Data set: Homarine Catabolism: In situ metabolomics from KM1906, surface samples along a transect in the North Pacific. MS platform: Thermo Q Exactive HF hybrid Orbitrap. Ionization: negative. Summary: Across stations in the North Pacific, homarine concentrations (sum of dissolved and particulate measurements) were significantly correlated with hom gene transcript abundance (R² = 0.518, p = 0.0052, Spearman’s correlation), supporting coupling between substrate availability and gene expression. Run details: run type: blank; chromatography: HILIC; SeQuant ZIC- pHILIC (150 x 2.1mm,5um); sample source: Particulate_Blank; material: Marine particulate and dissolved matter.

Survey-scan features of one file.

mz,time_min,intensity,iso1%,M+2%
95.979,2.52,1.1e6,-,-
114.935,2.53,1.2e6,-,-
106.040,2.56,8.2e5,-,-
214.080,2.64,4.7e5,-,-
213.074,2.72,4.4e5,-,-
106.040,2.76,1.5e6,-,-
83.024,2.76,7.6e5,-,-
61.987,2.78,3.5e6,-,-
208.934,2.81,4.8e5,-,-
96.976,2.82,7.4e5,-,-
214.080,2.89,4.8e5,-,-
133.991,2.93,6.0e5,-,-
129.060,2.98,6.1e6,6,-
106.040,3.00,9.9e5,-,-
96.976,3.00,7.7e5,-,-
95.979,3.01,1.1e6,-,-
114.935,3.04,4.5e5,-,-
83.024,3.18,6.3e5,-,-
80.964,3.19,5.9e5,-,-
114.935,3.21,4.5e5,-,-
214.081,3.26,4.9e5,-,-
106.040,3.27,2.2e6,-,-
107.035,3.27,3.9e5,-,-
95.979,3.35,1.1e6,-,-
61.017,3.35,4.1e5,-,-
106.040,3.39,2.0e6,-,-
109.040,3.39,3.6e5,-,-
248.973,3.42,2.1e7,-,-
95.979,3.46,1.1e6,-,-
137.940,3.47,5.6e5,-,-
114.935,3.47,3.5e5,-,-
106.040,3.52,1.6e6,-,-
107.035,3.52,3.8e5,-,-
214.081,3.55,4.7e5,-,-
96.976,3.64,7.7e5,-,-
83.024,3.65,5.0e5,-,-
106.040,3.67,9.7e5,-,-
61.017,3.76,4.8e5,-,-
114.935,3.78,3.4e5,-,-
115.075,3.82,5.5e5,-,-
87.044,3.84,4.7e5,-,-
114.935,3.90,3.3e5,-,-
214.080,4.04,5.3e5,-,-
214.081,4.08,4.8e5,16,-
95.979,4.10,1.0e6,-,-
62.984,4.21,4.4e6,-,-
95.979,4.24,1.1e6,-,-
62.984,4.27,5.5e6,-,-
83.024,4.27,3.7e5,-,-
313.931,4.29,3.7e5,-,-
61.987,4.30,1.7e7,-,-
135.944,4.30,1.0e6,-,-
96.959,4.33,5.6e5,-,-
96.976,4.39,6.7e5,-,-
214.081,4.39,3.8e5,-,-
235.954,4.41,6.7e5,-,-
114.935,4.41,3.4e5,-,-
95.979,4.52,1.0e6,-,-
106.040,4.59,1.5e6,-,-
83.024,4.59,7.1e5,-,-
109.040,4.59,3.7e5,-,-
179.087,4.62,5.5e5,-,-
61.017,4.79,3.6e5,-,-
106.040,4.82,1.0e6,-,-
93.000,4.82,9.1e5,-,-
61.987,4.90,3.3e6,-,-
106.040,5.07,1.1e6,-,-
214.081,5.07,4.2e5,-,-
83.024,5.07,4.2e5,-,-
61.017,5.07,4.0e5,-,-
135.944,5.08,7.7e5,-,-
89.023,5.15,5.5e5,-,-
106.040,5.18,1.1e6,-,-
61.987,5.19,3.2e6,-,-
89.023,5.31,6.4e5,-,-
61.017,5.33,3.7e5,-,-
96.976,5.36,7.7e5,-,-
96.959,5.37,4.6e5,-,-
89.023,5.40,7.1e5,-,-
106.040,5.44,1.4e6,-,-
83.024,5.44,5.3e5,-,-
135.944,5.45,7.0e5,-,-
89.023,5.51,7.1e5,-,-
80.964,5.53,5.9e5,-,-
214.081,5.53,5.2e5,-,-
96.976,5.54,7.1e5,-,-
106.040,5.56,2.0e6,5,-
83.024,5.56,5.8e5,-,-
109.040,5.56,3.7e5,-,-
139.058,5.62,7.9e5,7,-
214.080,5.68,5.1e5,-,-
61.987,5.70,3.4e6,-,-
95.979,5.77,1.2e6,-,-
106.040,5.79,2.0e6,-,-
83.024,5.79,7.1e5,-,-
107.035,5.79,3.5e5,-,-
109.040,5.83,3.6e5,-,-
135.944,5.85,6.9e5,-,-
106.040,6.03,1.3e6,-,-
109.040,6.03,3.2e5,-,-
